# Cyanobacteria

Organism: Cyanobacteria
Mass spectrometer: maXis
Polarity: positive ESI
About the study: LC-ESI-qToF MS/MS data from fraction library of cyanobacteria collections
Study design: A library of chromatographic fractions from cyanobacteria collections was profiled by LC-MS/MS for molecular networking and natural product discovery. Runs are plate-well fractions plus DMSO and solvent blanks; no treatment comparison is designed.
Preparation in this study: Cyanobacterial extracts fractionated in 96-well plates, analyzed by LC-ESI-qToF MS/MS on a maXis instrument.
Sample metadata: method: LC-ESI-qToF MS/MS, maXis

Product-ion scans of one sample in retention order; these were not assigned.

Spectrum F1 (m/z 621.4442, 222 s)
mass	I
225.231	72
258.173	66
259.143	61
285.174	63
287.097	66
291.158	59
293.208	92
308.200	74
311.217	188
313.178	63
315.189	463
316.193	178
331.155	61
333.204	999
334.203	235
335.205	99
349.167	66
369.110	59
446.291	59
470.293	74
475.287	65
523.187	86

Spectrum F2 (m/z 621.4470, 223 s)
mass	I
311.223	138
315.192	378
316.191	58
325.156	40
333.202	999
334.207	243
335.207	114
413.286	43

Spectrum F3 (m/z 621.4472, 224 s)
mass	I
311.219	57
315.191	135
331.185	42
332.142	46
333.203	999
334.207	166
335.206	53

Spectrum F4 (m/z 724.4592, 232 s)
mass	I
133.981	69
151.152	75
163.043	83
314.140	62
326.366	76
347.233	62
349.108	70
411.972	76
421.262	89
437.192	999
437.297	81
438.199	251
439.202	92
440.662	62
516.435	65
561.916	73
572.281	80
622.642	67
660.353	67
674.357	64
705.347	97
721.437	104

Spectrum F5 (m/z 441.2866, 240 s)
mass	I
112.076	999
133.041	98
162.140	148
190.089	148
221.095	98
249.177	100
252.195	323
253.209	177
272.124	175
272.891	98
273.128	104
274.116	98
284.127	251
284.162	96
295.179	98
335.172	104
335.234	114
359.934	120
380.169	126
404.180	100
439.293	112
441.280	203

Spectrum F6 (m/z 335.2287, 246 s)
mass	I
149.138	265
170.925	265
183.861	281
211.145	317
212.086	297
247.083	328
247.165	260
253.129	323
257.981	328
258.279	687
268.118	999
269.119	307
270.127	271
276.907	250
284.144	546
290.121	260
291.148	281
293.052	291
293.213	323
299.196	338
320.129	276
333.193	370

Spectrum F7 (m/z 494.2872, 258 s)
mass	I
189.131	999
203.137	817
209.915	651
239.095	621
255.138	621
260.079	636
293.097	636
322.241	666
337.117	605
343.199	681
347.092	636
353.159	878
356.071	757
364.122	817
366.149	605
379.080	621
381.132	636
419.495	666
420.682	681
434.223	727
455.300	636
479.299	772

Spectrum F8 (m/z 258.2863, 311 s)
mass	I
103.981	450
109.104	527
120.112	571
124.121	406
124.932	406
127.159	439
151.110	428
157.026	527
160.063	483
165.159	615
176.126	549
178.948	439
178.985	999
185.156	417
199.975	428
207.182	724
223.984	615
240.272	450
242.766	582
256.079	549
256.257	505
256.297	692

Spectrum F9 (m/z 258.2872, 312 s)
mass	I
100.991	999
103.076	757
111.080	706
131.019	706
135.117	844
142.078	740
144.006	672
153.123	792
157.109	809
158.932	827
162.971	672
189.172	982
191.175	999
203.918	706
214.904	706
219.135	637
234.988	654
240.270	861
256.288	585

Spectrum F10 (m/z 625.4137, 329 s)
mass	I
186.010	218
214.038	200
263.072	245
276.718	304
283.172	218
288.926	386
291.162	522
292.170	241
293.207	540
305.119	222
309.175	999
327.185	449
328.207	263
341.196	227
352.243	200
354.169	209
355.178	363
357.190	318
455.754	213
467.815	300
579.406	431
581.391	354

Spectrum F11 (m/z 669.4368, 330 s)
mass	I
97.029	483
117.999	571
232.144	582
262.943	483
293.214	999
294.239	527
321.209	483
361.158	483
379.134	527
385.191	461
397.166	681
401.313	472
405.177	538
421.172	571
448.286	516
481.044	494
528.265	582
601.559	461
620.201	516
651.204	461
666.372	505
667.368	483

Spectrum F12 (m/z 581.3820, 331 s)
mass	I
109.067	52
146.862	66
155.087	62
201.041	54
214.041	58
230.935	52
279.104	53
293.214	92
299.713	63
308.175	70
309.182	999
310.182	193
311.180	73
311.213	58
333.698	57
404.997	66
438.751	55
449.272	54
497.139	57
499.396	64
512.266	61
579.295	93

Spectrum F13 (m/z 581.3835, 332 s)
mass	I
173.139	72
189.166	67
199.180	67
268.174	95
271.165	69
287.313	67
293.211	106
307.170	78
309.104	76
309.183	999
310.187	306
313.241	76
337.186	70
366.206	69
379.207	81
428.213	86
428.267	104
438.750	75
447.221	81
473.124	81
568.231	80
579.398	101

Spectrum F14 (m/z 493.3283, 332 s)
mass	I
95.092	796
158.962	655
167.109	702
171.058	702
191.035	734
225.116	843
278.074	702
279.157	655
293.207	905
294.218	734
326.340	765
326.898	655
339.210	655
347.233	999
356.671	859
370.675	749
409.024	890
417.150	905
419.185	780
431.994	702
445.161	718
487.252	718

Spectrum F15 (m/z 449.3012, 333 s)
mass	I
108.088	849
138.087	943
142.070	980
171.055	754
186.089	999
206.103	849
212.069	867
233.120	792
239.186	924
241.146	773
260.182	829
272.260	886
295.223	924
308.958	829
337.164	905
341.240	849
353.222	999
387.668	886
390.183	849
431.300	961
447.262	849
447.306	886

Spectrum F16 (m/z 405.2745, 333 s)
mass	I
135.004	231
164.051	249
188.070	167
196.169	171
197.034	236
215.181	167
225.219	167
255.176	163
279.896	240
288.086	219
291.130	227
293.149	253
293.208	999
293.291	167
294.208	343
295.214	171
295.681	159
309.174	201
384.161	154
385.179	167
395.085	159
403.272	201

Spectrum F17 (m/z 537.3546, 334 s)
mass	I
125.132	449
155.065	469
207.216	469
217.195	438
235.202	632
253.213	999
265.135	510
268.305	489
271.253	479
295.216	428
305.164	469
322.183	459
341.192	500
392.242	459
397.078	459
403.168	541
423.147	612
448.130	428
462.179	530
480.502	438
497.707	449
498.986	530

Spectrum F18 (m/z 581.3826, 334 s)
mass	I
183.111	575
184.107	643
207.139	602
215.187	725
215.245	657
243.126	602
257.080	671
274.132	561
287.143	547
297.018	602
300.223	671
309.183	999
310.182	890
313.188	561
423.937	561
435.708	602
436.710	671
484.870	643
503.098	575
512.412	616
545.232	684
560.826	643

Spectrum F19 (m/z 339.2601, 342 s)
mass	I
109.102	283
149.101	324
167.145	241
180.961	310
212.165	400
217.057	262
217.171	255
226.892	269
253.852	269
259.285	269
261.188	290
262.034	303
287.080	241
295.753	276
296.157	331
298.127	241
301.075	269
309.168	296
317.705	400
322.298	310
337.104	999

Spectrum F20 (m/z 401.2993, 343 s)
mass	I
148.994	330
150.136	370
188.923	393
199.073	464
215.202	346
231.205	338
239.236	739
259.210	370
261.046	370
271.151	598
272.146	448
273.046	551
291.158	401
293.134	999
294.113	338
310.187	362
321.209	385
346.666	409
358.308	385
381.218	354
383.293	370
399.214	543

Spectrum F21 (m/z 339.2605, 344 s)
mass	I
107.083	176
147.175	199
159.115	199
164.005	287
177.948	203
234.798	227
261.001	171
262.037	162
269.898	213
289.110	203
291.195	171
293.182	171
294.103	208
297.186	162
306.159	268
307.208	199
316.129	222
317.110	180
319.228	199
337.108	999
337.224	120

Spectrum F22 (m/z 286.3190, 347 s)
mass	I
47.952	698
107.970	712
110.106	753
126.093	588
173.058	493
174.903	520
204.885	602
206.950	588
214.927	506
215.103	547
220.108	629
225.013	534
233.091	561
243.971	493
245.961	616
246.921	575
255.943	616
268.292	999
270.078	684
275.155	479
284.300	465

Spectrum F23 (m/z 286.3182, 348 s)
mass	I
95.090	411
124.990	402
131.005	364
138.101	346
144.101	467
153.113	373
171.180	346
188.073	532
191.181	458
213.172	420
217.200	336
234.137	458
239.059	486
241.033	486
243.011	495
243.145	346
244.123	476
250.184	420
252.926	346
266.151	999
284.184	373
284.253	495

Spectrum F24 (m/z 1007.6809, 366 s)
mass	I
142.092	75
207.105	77
226.958	101
323.141	89
373.247	91
378.162	89
421.233	83
426.210	107
515.319	999
516.320	614
517.323	210
518.356	75
544.154	95
546.329	83
551.360	89
644.189	75
669.162	83
721.335	75
764.912	75
801.440	77
859.151	91
920.443	77

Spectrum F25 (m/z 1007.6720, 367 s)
mass	I
315.043	97
323.263	69
329.129	76
355.162	67
373.166	79
380.899	86
433.820	70
462.872	74
512.809	81
515.318	999
516.325	440
517.326	130
538.136	65
559.300	76
619.057	97
777.308	72
825.947	77
837.432	76
873.455	72
881.928	69
915.354	67
943.970	69

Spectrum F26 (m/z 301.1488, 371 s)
mass	I
122.107	611
127.146	680
135.116	569
159.083	791
169.018	652
172.030	652
175.116	652
192.860	694
215.126	722
217.036	777
221.880	569
232.984	666
234.137	597
239.170	708
240.279	611
247.121	569
247.161	777
258.157	652
258.282	999
262.259	597
299.284	597
299.320	777

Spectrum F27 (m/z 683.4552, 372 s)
mass	I
109.106	890
139.062	872
149.096	981
155.107	817
164.937	908
221.080	999
263.089	836
351.104	926
366.202	999
384.126	944
387.280	853
388.766	853
413.253	999
420.163	836
427.316	799
480.276	890
519.247	853
540.234	872
543.301	926
562.902	926
606.759	926
634.071	999

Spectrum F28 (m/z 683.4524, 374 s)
mass	I
169.090	872
187.103	777
199.089	650
247.111	809
287.147	698
292.906	714
355.076	824
372.240	745
430.143	809
455.218	920
520.731	841
541.326	824
543.314	666
596.877	999
621.436	666
637.805	920
659.856	666
663.368	666
677.399	698
678.798	698
680.417	666
681.448	824

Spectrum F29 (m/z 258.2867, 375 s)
mass	I
109.100	190
119.050	190
129.088	225
147.122	256
152.144	215
157.086	282
162.977	231
167.178	210
170.018	236
173.081	205
173.136	282
188.021	220
189.160	205
195.039	297
207.168	292
208.993	220
209.944	215
222.111	282
226.148	251
228.940	205
256.261	220
256.301	999

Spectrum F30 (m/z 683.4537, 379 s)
mass	I
187.097	547
247.174	547
253.101	547
255.176	575
277.169	630
315.163	561
359.171	575
372.832	671
375.214	630
393.133	547
413.264	999
445.279	630
478.149	657
487.336	698
514.798	561
522.371	561
530.857	616
537.181	561
558.340	561
596.775	575
609.389	561
646.231	711

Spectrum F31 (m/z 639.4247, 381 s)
mass	I
133.084	772
156.144	727
171.065	712
197.115	787
241.067	757
291.191	802
319.894	712
347.168	712
385.172	727
388.118	878
413.277	742
430.750	712
491.709	757
513.270	999
513.665	727
553.296	863
556.620	712
626.327	712
634.241	757
636.426	938
637.367	802
637.454	923

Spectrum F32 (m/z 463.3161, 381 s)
mass	I
155.146	655
181.054	999
188.076	827
201.148	702
202.896	640
211.174	640
215.087	624
253.151	702
337.153	624
355.905	671
375.187	780
377.198	796
386.685	671
398.177	702
399.063	609
403.144	796
409.817	796
414.706	687
423.159	655
425.676	780
433.016	702
461.259	843

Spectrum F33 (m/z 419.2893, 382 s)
mass	I
111.044	762
165.006	660
226.945	762
227.152	779
239.241	677
271.135	948
275.168	643
280.136	711
286.201	643
292.130	660
293.127	762
293.151	677
323.145	728
325.170	999
328.198	864
329.151	830
343.213	999
350.191	694
371.212	694
391.254	897
403.184	813
416.232	830

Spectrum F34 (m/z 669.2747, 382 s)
mass	I
147.122	301
163.150	306
193.156	274
251.179	295
329.250	279
385.137	279
394.306	279
535.187	494
537.248	328
538.265	414
539.233	682
540.239	424
553.246	999
554.245	505
555.256	322
567.221	956
568.226	886
572.233	301
582.245	983
583.254	456
584.260	639
665.492	285

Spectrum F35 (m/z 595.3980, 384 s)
mass	I
143.083	676
155.080	768
173.128	692
201.080	753
214.120	707
217.112	738
227.122	861
261.133	891
270.968	707
273.767	676
305.171	753
325.159	799
334.276	676
343.214	676
360.931	784
375.230	738
376.874	876
385.141	799
475.859	707
509.276	999
567.662	692
591.841	799

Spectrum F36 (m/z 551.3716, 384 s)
mass	I
155.068	459
171.065	428
172.064	530
199.100	999
204.071	490
212.138	459
235.186	479
243.126	490
254.143	571
279.207	428
288.109	520
322.126	500
335.135	520
363.678	438
385.168	438
405.846	459
425.211	816
465.244	979
480.354	541
524.261	479
526.990	694
549.341	744

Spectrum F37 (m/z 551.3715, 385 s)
mass	I
127.027	666
155.077	626
199.093	999
247.202	586
259.120	759
266.983	799
267.080	586
282.311	613
287.145	932
288.147	666
303.140	573
309.175	639
314.111	652
331.172	639
351.153	599
366.263	586
368.808	679
418.220	599
426.214	599
441.318	719
444.296	666
465.243	959

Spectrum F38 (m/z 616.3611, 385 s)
mass	I
147.122	331
291.242	361
336.235	915
358.250	439
360.360	331
362.219	397
387.264	343
398.236	999
404.265	620
411.277	337
440.285	397
442.284	542
452.340	343
508.316	361
513.117	385
518.327	439
527.311	379
536.338	361
582.341	337
598.328	518
599.333	451
613.350	500

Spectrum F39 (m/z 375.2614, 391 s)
mass	I
156.137	876
165.093	753
170.967	999
215.105	911
231.174	964
237.106	859
275.254	736
298.106	736
301.137	806
306.242	771
306.950	806
309.108	806
314.012	788
320.257	929
322.945	736
326.675	859
328.122	841
348.658	894
348.692	911
349.231	859
354.367	753
362.225	771

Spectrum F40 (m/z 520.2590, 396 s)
mass	I
126.057	861
132.092	784
176.052	876
183.117	906
193.131	830
227.062	691
306.883	784
313.170	815
342.119	876
353.162	753
369.431	738
385.183	922
442.493	753
452.001	738
475.216	676
480.476	784
481.728	768
485.317	876
498.488	722
517.354	906
518.341	922
518.371	999

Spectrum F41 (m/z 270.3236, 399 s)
mass	I
90.980	505
97.103	406
111.134	450
112.082	450
113.130	560
117.067	384
142.961	494
158.955	384
164.046	483
173.133	483
202.004	384
205.090	560
207.211	625
210.065	395
219.031	395
223.210	549
225.222	999
226.226	571
228.814	483
235.201	834
252.202	406
253.221	505

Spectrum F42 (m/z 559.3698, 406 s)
mass	I
121.104	418
193.117	410
213.160	401
220.924	436
220.965	384
248.201	478
270.251	384
276.202	444
293.202	478
333.193	410
351.190	606
360.190	359
375.153	444
425.816	367
435.800	410
468.292	563
478.798	376
495.153	384
519.501	461
541.349	812
542.342	999
555.813	401

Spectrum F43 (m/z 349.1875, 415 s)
mass	I
105.074	500
219.194	500
235.204	500
236.166	559
270.315	999
275.097	986
286.015	511
289.151	500
298.687	737
308.724	606
309.056	618
313.174	606
317.187	570
318.174	547
326.136	547
326.707	511
329.725	678
333.280	642
339.723	606
346.236	642
347.129	500
347.179	570

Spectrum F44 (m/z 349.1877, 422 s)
mass	I
128.950	758
144.013	827
150.097	913
220.936	965
223.011	706
229.133	999
243.915	672
255.017	706
265.168	827
269.209	654
272.221	654
298.092	965
302.919	706
303.889	689
305.828	758
309.175	672
329.151	741
329.285	654
330.821	844
332.263	758
347.181	792
347.232	878

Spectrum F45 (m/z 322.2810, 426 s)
mass	I
131.083	659
135.117	754
170.073	679
185.928	924
199.062	659
256.962	810
263.185	679
265.097	773
269.160	905
275.178	829
277.083	716
280.279	829
284.704	999
309.172	754
320.232	754

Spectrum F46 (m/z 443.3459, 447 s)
mass	I
123.048	650
128.959	650
137.130	650
155.142	841
185.018	777
196.071	984
297.165	650
305.070	682
314.881	746
315.319	682
325.220	777
338.653	793
364.236	698
375.215	666
380.429	841
401.269	999
402.222	761
405.145	984
421.012	666
440.265	952
441.262	714
441.774	857

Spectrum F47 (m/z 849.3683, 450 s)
mass	I
145.075	418
155.067	541
226.955	442
277.122	450
331.237	459
335.682	467
385.140	492
397.197	418
470.150	459
487.150	606
539.208	999
582.255	426
643.250	450
712.304	582
755.304	541
764.802	459
840.839	483
846.327	934
846.824	762
847.360	500
847.523	516
847.838	729

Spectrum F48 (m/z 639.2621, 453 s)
mass	I
105.035	280
149.135	297
192.189	285
271.211	315
362.938	285
431.159	303
493.224	755
499.502	280
499.743	321
503.206	321
520.313	309
527.223	309
529.244	285
539.219	285
540.235	505
551.236	440
552.235	999
553.242	642
554.250	434
559.140	381
567.234	280
606.450	297

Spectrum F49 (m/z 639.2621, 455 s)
mass	I
109.100	154
212.208	170
246.996	180
337.106	154
408.835	173
421.744	151
493.225	295
493.710	173
494.235	212
503.215	225
506.228	154
516.226	180
525.225	164
552.234	999
553.242	424
557.372	151
565.206	234
569.228	209
572.857	199
577.271	151
607.024	196
637.469	251

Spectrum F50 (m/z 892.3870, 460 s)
mass	I
155.104	511
156.140	681
158.967	613
184.069	534
313.294	511
367.138	999
383.101	613
409.149	534
450.661	636
454.180	556
467.259	579
608.481	522
643.269	534
706.711	534
711.274	590
735.462	522
797.316	738
849.326	534
871.339	556
889.858	840
890.348	919
890.883	579

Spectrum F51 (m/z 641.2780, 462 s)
mass	I
135.080	223
469.244	190
481.238	360
491.361	206
495.243	283
503.201	216
521.220	220
525.235	363
526.252	296
539.224	506
542.406	197
549.209	323
552.234	383
553.247	300
554.251	999
555.251	310
563.217	203
564.257	216
581.231	316
608.898	203
609.233	266
638.485	203

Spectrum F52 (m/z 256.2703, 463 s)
mass	I
113.060	565
116.109	782
137.065	550
140.078	709
142.883	579
147.115	608
151.083	753
158.158	637
175.148	536
188.975	536
189.166	521
195.089	593
195.907	883
206.061	565
214.916	666
215.923	579
224.121	999
249.067	709

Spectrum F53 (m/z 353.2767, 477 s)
mass	I
56.976	965
100.879	677
127.108	745
157.123	728
165.159	677
175.150	898
220.944	847
225.781	711
229.118	711
241.113	762
249.146	847
258.237	914
262.163	999
269.081	677
293.230	999
295.309	779
307.086	864
332.699	999
333.204	762
338.351	694
344.335	711
351.280	711

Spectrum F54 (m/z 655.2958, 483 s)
mass	I
167.065	209
257.141	217
266.249	201
346.251	201
478.851	265
481.228	257
482.230	345
484.257	201
495.239	482
497.214	213
511.220	277
521.207	317
525.251	205
526.227	213
527.262	217
548.198	253
549.214	710
553.251	257
554.256	999
555.251	321
579.473	257
653.410	373

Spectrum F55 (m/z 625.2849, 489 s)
mass	I
105.072	340
235.131	375
241.104	402
281.787	375
301.241	395
323.156	340
451.212	902
465.220	638
466.240	423
494.263	624
509.217	527
510.248	381
522.276	375
530.729	389
537.249	714
538.255	999
539.244	451
540.271	381
547.244	430
565.239	569
575.785	347
623.429	562

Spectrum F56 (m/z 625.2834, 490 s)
mass	I
451.212	999
452.215	476
465.228	981
466.232	590
467.235	462
478.241	318
491.215	283
492.221	298
493.260	978
494.259	736
503.246	464
504.252	304
509.216	415
521.258	666
522.256	578
523.249	312
537.244	348
538.256	987
539.262	348
548.239	321
565.242	937
566.252	619

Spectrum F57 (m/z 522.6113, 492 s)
mass	I
137.063	412
197.087	421
239.934	359
273.046	359
275.224	394
283.259	359
288.934	386
334.156	377
347.222	386
360.266	482
432.232	412
433.344	465
482.192	412
489.245	438
489.311	394
501.341	403
502.420	553
505.355	500
506.398	394
519.328	421
520.326	579
520.404	999

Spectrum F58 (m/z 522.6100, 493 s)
mass	I
228.243	539
243.163	631
255.965	539
265.217	565
268.263	552
270.316	999
273.181	604
295.138	565
303.016	565
338.243	591
352.142	631
364.863	591
377.156	578
417.744	644
420.143	749
438.188	591
477.380	697
482.380	657
489.967	565
490.280	802
519.356	578
519.828	604

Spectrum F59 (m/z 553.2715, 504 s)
mass	I
115.965	645
142.942	676
177.060	830
188.038	722
269.117	645
271.122	753
307.048	707
309.235	676
405.256	676
419.175	691
477.371	753
490.324	707
501.453	861
509.403	999
513.386	722
531.302	707
532.390	799
536.383	676
550.594	691
551.301	876
551.345	922
551.458	999

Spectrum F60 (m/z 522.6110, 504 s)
mass	I
111.080	544
139.109	506
169.122	531
177.108	518
193.990	481
253.212	481
267.237	556
290.150	518
313.272	468
321.195	481
337.175	481
361.234	670
361.741	544
385.856	556
405.333	481
427.349	797
441.360	518
445.364	518
481.376	645
507.474	569
519.315	999
519.353	809
